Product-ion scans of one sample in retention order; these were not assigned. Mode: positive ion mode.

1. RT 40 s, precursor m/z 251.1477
data <- data.frame(x = c(195.1102, 167.1129, 251.1447, 125.0694, 110.0707, 178.1328, 165.0636, 122.0956, 216.9394, 223.1585),
  rel_int = c(100.00, 14.92, 14.14, 12.83, 9.95, 9.69, 8.90, 8.12, 7.86, 7.86))

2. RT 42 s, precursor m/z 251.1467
data <- data.frame(x = c(195.1133, 167.1189, 122.0887, 194.1265, 150.0915, 178.1308, 234.9543, 137.0428, 98.0624, 125.0700),
  rel_int = c(100.00, 22.80, 15.78, 15.54, 13.04, 12.78, 12.28, 10.53, 9.02, 7.77))

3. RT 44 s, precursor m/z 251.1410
data <- data.frame(x = c(195.1112, 167.1163, 125.0683, 198.9266, 97.0757, 196.9179, 166.0666, 83.0533, 234.9707, 163.0820),
  rel_int = c(100.00, 20.51, 11.68, 11.68, 9.97, 9.97, 9.69, 9.12, 7.41, 7.12))

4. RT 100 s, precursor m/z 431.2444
data <- data.frame(x = c(217.1142, 187.1425, 215.1321, 218.1121, 185.0880, 235.0926, 82.0340, 169.1276, 197.1269, 157.0977),
  rel_int = c(100.00, 22.51, 15.44, 15.44, 14.92, 11.52, 10.47, 9.16, 8.90, 8.64))

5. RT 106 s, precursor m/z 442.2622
data <- data.frame(x = c(230.1116, 215.1343, 213.0888, 244.1273, 185.1611, 70.0678, 231.1154, 197.1274, 227.0987, 229.1292),
  rel_int = c(100.00, 18.92, 16.39, 12.07, 11.63, 11.47, 11.18, 10.43, 8.05, 7.75))

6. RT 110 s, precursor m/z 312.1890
data <- data.frame(x = c(213.1206, 110.0705, 235.1221, 156.0726, 214.1245, 204.1383, 70.0679, 226.1490, 273.2028, 104.0543),
  rel_int = c(100.00, 28.69, 17.04, 14.77, 12.78, 11.65, 9.94, 9.94, 9.94, 9.09))

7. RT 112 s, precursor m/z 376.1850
data <- data.frame(x = c(312.1908, 239.1380, 229.1523, 153.1027, 294.1846, 313.1852, 102.0550, 245.0996, 125.0668, 181.0871),
  rel_int = c(100.00, 89.89, 76.46, 27.29, 22.12, 16.71, 15.06, 14.12, 13.88, 13.17))

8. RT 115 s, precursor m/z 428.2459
data <- data.frame(x = c(244.1260, 147.0741, 157.1302, 217.1153, 314.1592, 227.1028, 130.0457, 70.0670, 197.1263, 229.1533),
  rel_int = c(100.00, 36.38, 19.40, 19.21, 16.60, 14.73, 13.99, 11.57, 10.82, 9.52))

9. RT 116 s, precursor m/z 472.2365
data <- data.frame(x = c(208.1049, 181.0970, 209.0912, 180.1112, 229.1182, 183.1115, 454.2283, 261.1222, 355.1598, 70.0657),
  rel_int = c(100.00, 82.96, 49.39, 35.55, 34.81, 33.57, 32.35, 28.15, 18.76, 16.54))

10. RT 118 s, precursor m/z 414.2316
data <- data.frame(x = c(213.1221, 244.1270, 147.0742, 116.0697, 214.1248, 72.0806, 130.0500, 171.1465, 227.1039, 70.0681),
  rel_int = c(100.00, 59.67, 21.18, 13.79, 13.79, 11.98, 11.33, 10.80, 7.81, 7.59))

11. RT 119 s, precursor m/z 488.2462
data <- data.frame(x = c(229.1532, 244.1269, 341.1815, 182.0410, 217.1284, 147.0763, 246.0416, 181.0520, 218.1294, 120.0795),
  rel_int = c(100.00, 73.00, 71.73, 54.25, 44.75, 32.01, 23.00, 19.25, 17.00, 16.50))

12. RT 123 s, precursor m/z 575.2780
data <- data.frame(x = c(428.2104, 217.1303, 331.1571, 120.0812, 226.1186, 429.2178, 215.1354, 245.1225, 234.1072, 216.1028),
  rel_int = c(100.00, 62.94, 45.61, 37.55, 33.18, 31.23, 29.52, 27.81, 20.24, 15.86))

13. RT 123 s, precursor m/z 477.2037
data <- data.frame(x = c(229.1519, 378.1300, 150.0527, 237.1212, 263.0667, 214.0497, 157.0999, 168.0658, 217.1124, 312.1896),
  rel_int = c(100.00, 36.28, 25.12, 22.47, 21.41, 20.53, 19.82, 15.04, 9.56, 9.20))

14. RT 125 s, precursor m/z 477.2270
data <- data.frame(x = c(229.1519, 157.0965, 150.0540, 151.0600, 249.0858, 378.1331, 168.0657, 214.0597, 86.0954, 221.0951),
  rel_int = c(100.00, 39.33, 28.15, 27.91, 22.57, 22.08, 18.44, 17.71, 15.77, 13.59))

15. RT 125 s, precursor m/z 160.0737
data <- data.frame(x = c(160.0755, 117.0545, 118.0635, 105.0452, 130.0595, 144.0442, 142.0631, 132.0967, 103.0492, 146.0510),
  rel_int = c(100.00, 11.59, 8.45, 8.15, 7.17, 6.48, 5.89, 3.44, 3.14, 3.05))

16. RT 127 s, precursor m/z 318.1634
data <- data.frame(x = c(300.1669, 160.0722, 301.1695, 181.0975, 244.1626, 227.1131, 84.0788, 255.1158, 147.1123, 125.0691),
  rel_int = c(100.00, 33.06, 24.62, 20.08, 19.01, 18.79, 15.55, 13.61, 13.17, 9.50))

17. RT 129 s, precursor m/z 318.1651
data <- data.frame(x = c(300.1683, 227.1155, 70.0651, 244.1655, 301.1739, 120.0810, 181.0972, 255.1111, 147.1081, 130.0638),
  rel_int = c(100.00, 52.44, 33.28, 32.98, 30.25, 23.10, 20.97, 17.18, 16.87, 14.89))

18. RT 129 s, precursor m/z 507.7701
data <- data.frame(x = c(217.1157, 314.1722, 110.0706, 266.1259, 235.1127, 363.1782, 173.0884, 474.2113, 213.1212, 346.1436),
  rel_int = c(100.00, 62.26, 39.36, 38.28, 31.27, 30.47, 25.88, 24.26, 23.99, 21.56))

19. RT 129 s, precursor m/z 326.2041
data <- data.frame(x = c(183.1458, 70.0659, 213.1256, 229.1558, 276.1686, 322.1835, 208.1070, 180.1088, 116.0698, 181.0977),
  rel_int = c(100.00, 87.74, 58.98, 41.31, 38.62, 35.03, 30.83, 30.54, 29.64, 25.76))

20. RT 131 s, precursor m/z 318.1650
data <- data.frame(x = c(300.1690, 227.1166, 181.0966, 244.1654, 301.1693, 255.1120, 120.0804, 147.1107, 153.1000, 70.0659),
  rel_int = c(100.00, 32.50, 31.54, 26.86, 22.30, 20.74, 19.07, 18.70, 16.66, 15.59))

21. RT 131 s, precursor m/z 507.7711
data <- data.frame(x = c(217.1162, 314.1717, 363.1747, 266.1203, 474.2078, 300.1446, 346.1512, 345.1656, 249.0995, 195.1089),
  rel_int = c(100.00, 50.88, 48.36, 46.58, 39.65, 26.39, 23.86, 22.73, 20.84, 18.55))

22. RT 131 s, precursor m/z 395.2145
data <- data.frame(x = c(266.1257, 155.0906, 249.0972, 110.0711, 217.1174, 218.1207, 221.0975, 363.1703, 235.1127, 267.1288),
  rel_int = c(100.00, 53.66, 38.31, 38.13, 28.59, 17.94, 15.70, 12.71, 12.52, 12.15))

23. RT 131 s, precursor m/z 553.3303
data <- data.frame(x = c(244.1283, 211.1413, 245.1314, 183.1505, 147.0743, 292.2048, 310.2132, 212.1033, 227.1044, 226.1187),
  rel_int = c(100.00, 16.77, 15.44, 12.62, 10.22, 7.82, 7.31, 6.13, 5.98, 5.78))

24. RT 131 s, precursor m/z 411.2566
data <- data.frame(x = c(213.1245, 197.1237, 116.0703, 86.0953, 231.0935, 214.1205, 72.0791, 240.1435, 253.0954, 166.0584),
  rel_int = c(100.00, 18.74, 13.82, 13.59, 10.07, 9.84, 8.67, 8.43, 8.43, 8.20))

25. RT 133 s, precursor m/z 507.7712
data <- data.frame(x = c(217.1167, 314.1687, 474.2118, 266.1229, 363.1767, 346.1535, 155.0908, 237.1128, 473.2230, 235.1187),
  rel_int = c(100.00, 42.68, 33.64, 32.57, 29.15, 23.35, 21.06, 20.39, 17.97, 13.65))

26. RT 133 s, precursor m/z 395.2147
data <- data.frame(x = c(266.1237, 155.0935, 110.0713, 217.1179, 249.0975, 70.0657, 183.1403, 322.1779, 328.1407, 199.1064),
  rel_int = c(100.00, 96.58, 87.60, 55.71, 40.09, 25.44, 19.84, 17.24, 16.64, 15.43))

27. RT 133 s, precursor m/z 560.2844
data <- data.frame(x = c(217.1191, 231.0977, 245.1146, 203.1022, 229.1566, 141.1019, 263.1355, 350.1984, 169.0995, 319.6670),
  rel_int = c(100.00, 48.00, 42.92, 32.52, 27.88, 18.14, 15.04, 14.82, 12.83, 11.29))

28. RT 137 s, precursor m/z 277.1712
data <- data.frame(x = c(183.1473, 70.0657, 211.1441, 227.1005, 169.1317, 130.0479, 86.0948, 84.0417, 197.1265, 194.1407),
  rel_int = c(100.00, 57.47, 55.08, 45.75, 38.65, 33.06, 30.52, 30.35, 28.12, 21.02))

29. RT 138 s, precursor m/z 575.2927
data <- data.frame(x = c(428.2175, 217.1301, 226.1139, 331.1607, 245.1254, 120.0808, 429.2211, 216.0987, 305.1566, 447.2481),
  rel_int = c(100.00, 69.63, 61.82, 51.12, 47.02, 41.28, 31.62, 20.74, 20.53, 20.12))

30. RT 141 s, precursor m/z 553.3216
data <- data.frame(x = c(230.1105, 244.1275, 211.1433, 229.1501, 245.1168, 183.1496, 197.1262, 325.1882, 147.0726, 212.1004),
  rel_int = c(100.00, 70.31, 37.77, 23.50, 19.48, 17.96, 15.12, 10.88, 9.25, 9.14))

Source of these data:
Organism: Pseudomonas aeruginosa
Acquired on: microTOF LC
Sample: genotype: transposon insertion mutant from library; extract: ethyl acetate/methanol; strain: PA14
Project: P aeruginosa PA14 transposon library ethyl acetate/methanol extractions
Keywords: proteomics
